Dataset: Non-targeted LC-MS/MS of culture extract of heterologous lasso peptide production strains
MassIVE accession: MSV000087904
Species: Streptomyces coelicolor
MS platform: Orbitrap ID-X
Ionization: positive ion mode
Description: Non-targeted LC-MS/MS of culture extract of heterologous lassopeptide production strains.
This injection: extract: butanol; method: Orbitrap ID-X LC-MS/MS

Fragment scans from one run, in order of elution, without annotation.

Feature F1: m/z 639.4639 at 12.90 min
Product m/z	rel_int
95.0852	18
305.2096	26
312.2990	17
313.1811	804
327.1967	153
327.2895	45
369.2076	444
383.2234	48
421.2939	20
575.4653	80
624.4401	19
639.4625	999

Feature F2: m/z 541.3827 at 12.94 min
Product m/z	rel_int
87.0438	34
89.0594	999
90.0628	161
133.0856	673
134.0889	174
177.1119	95
178.1154	40
239.1487	37
283.1758	28
284.1790	27
317.1299	24
327.2012	362
328.2047	367
373.1928	151
429.2555	411
485.3174	485
541.3799	112

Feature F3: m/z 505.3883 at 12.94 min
Product m/z	rel_int
72.9933	43
92.6386	46
149.7843	103
249.1472	698
505.3897	999

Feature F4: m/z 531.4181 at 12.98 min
Product m/z	rel_int
89.0595	31
90.9765	24
132.9351	20
226.9508	26
251.0477	295
277.1789	22
307.1109	551
363.1733	999
419.2373	269
475.2989	75

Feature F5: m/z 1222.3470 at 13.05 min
Product m/z	rel_int
149.0447	235
268.9784	171
281.0523	264
285.0103	471
286.0095	136
299.0622	491
300.0635	159
341.0182	212
355.0702	999
356.0707	346
357.0680	284
359.0287	582
360.0286	238
361.0258	122
371.1020	223
429.0898	243
430.0907	134
431.0866	116

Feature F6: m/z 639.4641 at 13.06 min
Product m/z	rel_int
81.0698	18
89.0595	14
95.0856	19
109.1016	17
305.2097	21
310.3090	16
311.3145	16
313.1392	18
313.1813	559
313.2729	27
327.1968	426
327.2415	18
327.2894	29
369.2075	330
383.2233	151
421.2917	19
575.4652	81
639.4621	999

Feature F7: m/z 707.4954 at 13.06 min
Product m/z	rel_int
273.1940	88
287.2089	31
383.1498	56
384.1535	76
417.3096	26
439.2135	230
440.2163	314
495.2764	525
496.1559	31
496.1903	37
496.2795	999
551.3404	212
552.3438	631
607.4041	109
608.4082	553
663.4686	36
664.4716	480
707.5056	752

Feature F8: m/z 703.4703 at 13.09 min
Product m/z	rel_int
87.0453	104
89.0610	999
90.0644	113
131.0724	32
133.0882	630
134.0916	126
177.1153	130
178.1190	37
221.1425	29
283.1812	21
503.3166	121
504.3201	194
685.4716	22

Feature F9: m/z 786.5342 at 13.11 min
Product m/z	rel_int
124.0866	999
383.1418	53
439.2042	199
495.2663	526
551.3289	298
607.3918	280
663.4539	221

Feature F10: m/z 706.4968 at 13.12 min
Product m/z	rel_int
383.1491	88
439.2127	360
495.1497	31
495.1892	38
495.2757	999
551.3398	574
607.4039	443
663.4673	314

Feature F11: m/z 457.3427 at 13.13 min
Product m/z	rel_int
84.0804	47
89.0595	15
120.9658	645
201.1237	37
233.0917	686
233.1495	47
251.1025	27
275.1120	29
345.2173	526
386.2432	14
457.3487	999

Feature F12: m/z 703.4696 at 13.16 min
Product m/z	rel_int
87.0454	105
89.0610	999
90.0644	129
131.0724	32
133.0881	612
134.0914	109
177.1153	119
178.1189	37
221.1429	29
503.3165	119
504.3197	200

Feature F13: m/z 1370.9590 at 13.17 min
Product m/z	rel_int
285.0094	100
299.0641	53
355.0707	136
356.0721	50
357.0712	51
359.0313	42
383.1433	55
439.2063	188
495.2682	841
496.2684	86
551.3312	653
607.3937	641
663.4567	999
664.4587	70
708.5134	167
1029.7393	43
1189.5653	49
1293.2815	46

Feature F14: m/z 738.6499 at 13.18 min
Product m/z	rel_int
87.0455	62
89.0611	999
93.0711	31
95.0869	59
99.0453	30
109.1024	35
117.0924	30
131.0721	21
133.0882	609
161.1338	23
177.1155	148
221.1406	33
239.1519	33
283.1813	53
327.2098	60
371.2358	556
738.6578	150

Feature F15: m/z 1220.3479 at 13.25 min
Product m/z	rel_int
149.0446	168
221.0846	70
223.0639	97
225.0425	102
268.9788	151
281.0515	198
285.0099	442
299.0620	397
303.0197	51
324.9855	56
341.0180	216
344.9761	51
355.0697	999
359.0281	527
371.1013	211
415.0383	68
429.0893	358
445.1213	60

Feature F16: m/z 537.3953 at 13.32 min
Product m/z	rel_int
89.0597	20
281.2960	345
282.2799	999
299.3065	337
537.3950	307

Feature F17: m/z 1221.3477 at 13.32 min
Product m/z	rel_int
149.0446	245
225.0430	155
268.9784	187
281.0517	219
285.0101	476
286.0107	161
299.0621	452
341.0185	183
355.0699	999
356.0702	407
357.0675	309
359.0285	532
360.0284	179
361.0269	154
371.1010	212
429.0894	309
430.0907	134
431.0884	131

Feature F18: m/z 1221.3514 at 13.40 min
Product m/z	rel_int
149.0447	272
225.0431	159
268.9788	187
281.0517	263
285.0101	528
299.0622	481
300.0629	143
341.0184	204
355.0700	999
356.0706	463
357.0685	317
359.0284	562
360.0281	197
361.0267	198
371.1017	228
429.0888	284
430.0898	187
431.0877	160

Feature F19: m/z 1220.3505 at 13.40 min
Product m/z	rel_int
149.0445	164
167.0552	56
221.0844	85
223.0634	57
225.0427	95
268.9785	120
281.0515	191
283.0307	45
285.0101	456
299.0621	436
341.0182	183
344.9769	50
355.0699	999
359.0285	520
371.1015	247
415.0377	74
429.0892	338
445.1198	63

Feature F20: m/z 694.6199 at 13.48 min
Product m/z	rel_int
87.0436	30
89.0594	999
109.1006	20
133.0856	676
177.1121	133
195.1228	25
221.1386	30
239.1483	38
283.1757	68
327.2015	759
694.6188	117

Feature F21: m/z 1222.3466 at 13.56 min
Product m/z	rel_int
149.0450	388
281.0532	257
285.0114	625
286.0115	215
287.0093	224
299.0634	479
300.0636	311
301.0622	270
355.0710	999
356.0713	619
357.0694	726
359.0293	515
360.0304	385
361.0286	419
371.1031	241
429.0914	268
430.0910	195
431.0891	309

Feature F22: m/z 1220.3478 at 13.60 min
Product m/z	rel_int
149.0444	157
167.0550	60
221.0840	89
223.0636	76
225.0429	129
239.0945	61
268.9787	156
281.0513	222
285.0099	454
299.0620	418
341.0182	202
344.9758	53
355.0695	999
359.0280	539
371.1011	236
415.0363	70
429.0887	353
445.1197	88

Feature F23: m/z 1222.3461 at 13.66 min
Product m/z	rel_int
149.0446	251
225.0430	156
268.9788	193
281.0516	246
285.0102	476
286.0101	150
299.0622	447
341.0185	166
355.0699	999
356.0706	400
357.0678	290
359.0285	539
360.0291	194
361.0261	172
371.1015	242
429.0895	320
430.0905	153
431.0879	142

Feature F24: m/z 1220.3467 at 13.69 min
Product m/z	rel_int
149.0453	159
221.0848	74
223.0643	70
225.0435	133
239.0958	55
268.9790	163
281.0519	175
285.0102	434
299.0622	415
324.9867	59
341.0179	208
344.9753	60
355.0696	999
359.0280	542
371.1012	255
415.0371	75
429.0883	316
445.1190	91

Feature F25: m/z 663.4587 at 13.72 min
Product m/z	rel_int
81.0697	24
225.0907	22
327.0782	35
383.1408	183
439.2032	475
495.2651	999
551.3275	525
607.3901	297
663.4628	812

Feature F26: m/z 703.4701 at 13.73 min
Product m/z	rel_int
87.0458	103
89.0546	158
89.0615	999
90.0649	111
131.0730	34
133.0762	80
133.0888	617
134.0924	110
177.1162	122
178.1200	36
221.1439	35
503.3192	109
504.3227	202

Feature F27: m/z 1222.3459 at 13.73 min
Product m/z	rel_int
149.0446	284
225.0428	175
281.0513	268
285.0101	526
286.0098	194
299.0620	470
300.0629	230
341.0188	238
355.0698	999
356.0706	671
357.0681	475
359.0284	497
360.0290	350
361.0260	241
371.1012	278
372.1025	187
429.0898	265
430.0898	222

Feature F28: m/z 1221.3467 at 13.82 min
Product m/z	rel_int
149.0440	252
225.0423	151
268.9780	167
281.0510	258
285.0095	475
299.0617	447
300.0623	172
341.0180	187
355.0695	999
356.0702	447
357.0673	301
359.0279	552
360.0284	237
361.0261	164
371.1015	221
429.0899	318
430.0899	172
431.0872	149

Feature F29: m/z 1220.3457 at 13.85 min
Product m/z	rel_int
149.0448	177
167.0554	65
221.0845	74
223.0640	80
225.0430	121
239.0950	53
268.9787	154
281.0514	222
285.0099	405
299.0620	400
324.9861	51
341.0181	173
355.0696	999
359.0281	509
371.1013	237
415.0372	61
429.0888	323
445.1198	71

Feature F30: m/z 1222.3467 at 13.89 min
Product m/z	rel_int
149.0444	275
268.9786	201
281.0514	217
285.0098	478
286.0109	216
299.0620	470
300.0623	247
301.0595	182
341.0179	189
355.0695	999
356.0705	617
357.0677	456
359.0283	553
360.0284	306
361.0263	262
371.1016	227
429.0888	250
430.0906	194

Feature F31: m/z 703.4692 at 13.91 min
Product m/z	rel_int
87.0453	102
89.0610	999
90.0644	129
131.0724	26
133.0880	611
134.0914	130
177.1152	126
178.1189	33
221.1424	34
226.9559	24
503.3157	108
504.3199	183
703.4791	480

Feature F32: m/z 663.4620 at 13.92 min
Product m/z	rel_int
81.0694	13
327.0780	31
383.1411	124
439.2030	321
495.2650	648
551.3273	291
607.3903	181
663.4636	999

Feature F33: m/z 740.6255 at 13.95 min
Product m/z	rel_int
87.0460	175
89.0547	152
89.0616	999
90.0650	183
95.0874	181
101.0619	135
113.1346	89
131.0725	88
133.0889	699
134.0924	214
149.0843	100
151.1513	107
177.1166	108
221.1441	119
239.1550	144
240.1584	106
613.4957	142
725.6245	135
